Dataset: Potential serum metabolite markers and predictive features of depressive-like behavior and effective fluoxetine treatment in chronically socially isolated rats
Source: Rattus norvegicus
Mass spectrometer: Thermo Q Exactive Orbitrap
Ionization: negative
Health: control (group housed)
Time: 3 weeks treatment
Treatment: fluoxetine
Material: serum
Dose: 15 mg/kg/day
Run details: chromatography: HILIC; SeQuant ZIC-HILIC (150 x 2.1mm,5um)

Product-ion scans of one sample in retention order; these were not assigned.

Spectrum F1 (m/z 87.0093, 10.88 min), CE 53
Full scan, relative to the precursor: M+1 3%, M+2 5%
54.8958=10
72.9931=13
75.4464=11
87.0094=100

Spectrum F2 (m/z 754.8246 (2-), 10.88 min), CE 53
131.2425=14
160.2656=15
232.5799=12
235.2051=15
754.8260=100
1228.5679=16

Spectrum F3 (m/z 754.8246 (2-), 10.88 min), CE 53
109.0185=32
127.0527=27
130.0635=35
166.3720=25
179.0740=25
312.1306=33
327.1906=36
448.1968=33
635.0845=31
754.8237=100

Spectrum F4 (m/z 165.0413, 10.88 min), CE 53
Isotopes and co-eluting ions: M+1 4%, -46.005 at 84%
54.9191=40
75.0092=100
75.9870=37
84.9003=42
91.9769=51
161.0599=41
165.0411=75

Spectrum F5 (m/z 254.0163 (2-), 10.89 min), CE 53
53.0659=48
74.0737=53
78.7965=54
79.9573=100
95.9730=49
117.0361=69
142.3138=54
150.2700=55
249.0597=50
438.2360=53

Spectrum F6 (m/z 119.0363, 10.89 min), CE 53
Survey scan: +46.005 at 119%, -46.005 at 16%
59.0135=100
59.2640=36
60.5546=45
64.1260=40
70.9734=41
78.1911=47
82.6194=51
87.6550=41
96.3653=50
108.4101=48

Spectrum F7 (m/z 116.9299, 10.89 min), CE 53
59.0137=80
69.9792=57
73.0298=80
74.0234=69
99.9267=100
116.9304=73

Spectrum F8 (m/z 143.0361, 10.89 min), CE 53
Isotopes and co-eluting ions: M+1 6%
71.0139=82
91.9744=96
94.8761=93
141.1685=100

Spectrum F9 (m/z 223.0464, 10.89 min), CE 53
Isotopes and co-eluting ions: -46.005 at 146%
77.0504=85
91.9758=79
115.1243=80
136.1792=100
219.8468=91

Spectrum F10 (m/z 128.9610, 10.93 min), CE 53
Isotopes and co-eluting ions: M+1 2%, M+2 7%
54.6682=76
61.6129=92
67.6516=100
76.3591=91
79.7552=86

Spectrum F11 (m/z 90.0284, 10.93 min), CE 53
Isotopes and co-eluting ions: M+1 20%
50.4884=3
60.5914=4
75.4326=3
90.0284=100

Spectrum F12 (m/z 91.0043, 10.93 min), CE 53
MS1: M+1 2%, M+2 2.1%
57.0822=96
57.7647=81
64.0172=89
65.4560=75
87.5981=100

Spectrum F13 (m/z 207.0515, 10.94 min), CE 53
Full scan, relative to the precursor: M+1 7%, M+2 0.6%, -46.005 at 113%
54.9597=49
59.0136=64
91.9747=79
161.0471=100
173.1308=57

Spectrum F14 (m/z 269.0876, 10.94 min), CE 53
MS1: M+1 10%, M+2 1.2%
70.4581=19
80.4190=19
89.0249=100
90.7345=19
95.4585=20
115.7919=25

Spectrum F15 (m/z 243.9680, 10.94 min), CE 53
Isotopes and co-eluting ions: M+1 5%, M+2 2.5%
50.9186=83
68.0751=82
136.8448=100
140.0145=89
152.1949=98

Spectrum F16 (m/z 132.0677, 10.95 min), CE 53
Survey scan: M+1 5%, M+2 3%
58.3783=25
64.9389=30
68.2951=24
73.8415=28
77.1658=27
108.7501=25
112.0420=60
132.0679=100

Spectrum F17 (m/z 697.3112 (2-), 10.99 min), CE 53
109.0181=13
112.9600=6
127.0530=8
130.0638=14
212.1022=7
302.7344=8
597.2141=10
697.3116=100
1224.0485=9

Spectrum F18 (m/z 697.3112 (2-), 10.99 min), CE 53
109.0182=26
112.0531=14
127.0524=20
130.0637=23
169.0740=13
187.0845=13
312.1307=20
662.4861=13
697.3134=100
1287.4061=12

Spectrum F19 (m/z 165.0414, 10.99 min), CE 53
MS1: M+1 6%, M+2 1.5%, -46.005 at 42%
66.0097=12
79.9577=100
91.9747=23
124.0089=50

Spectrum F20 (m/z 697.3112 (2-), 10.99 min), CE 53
109.0184=86
112.0532=64
127.0526=50
130.0632=100
161.1519=49
169.0743=53
180.0780=47
435.7171=48
942.8024=47
1103.0018=50

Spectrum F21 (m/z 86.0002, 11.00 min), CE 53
52.3007=28
81.9104=31
86.0002=100

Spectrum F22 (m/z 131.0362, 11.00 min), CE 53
51.0121=54
55.0251=58
85.0304=83
85.0664=100

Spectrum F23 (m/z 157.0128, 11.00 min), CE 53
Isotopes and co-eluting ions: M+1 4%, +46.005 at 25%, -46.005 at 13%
63.5366=22
89.0248=100
109.4243=20
120.5480=19
125.3289=20

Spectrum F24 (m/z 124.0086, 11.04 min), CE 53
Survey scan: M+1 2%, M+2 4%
58.4948=1
79.9577=100
80.9654=2
124.0087=50

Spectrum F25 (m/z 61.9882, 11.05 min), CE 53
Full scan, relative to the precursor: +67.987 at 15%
61.9882=100

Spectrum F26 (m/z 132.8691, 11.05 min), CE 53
50.0113=5
57.9436=4
61.0247=5
71.0146=6
115.0051=5
132.8692=100

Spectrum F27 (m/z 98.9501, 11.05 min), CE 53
82.9547=14
89.9929=11
90.0754=10
98.9500=100

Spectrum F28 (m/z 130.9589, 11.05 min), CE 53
57.0024=28
79.0700=30
85.0665=100
107.8511=34

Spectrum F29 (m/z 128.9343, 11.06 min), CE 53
59.6947=84
65.0965=95
75.6737=98
90.4368=100

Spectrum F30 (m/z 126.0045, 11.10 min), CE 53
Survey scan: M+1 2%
81.9536=100
117.1059=1
126.0046=42
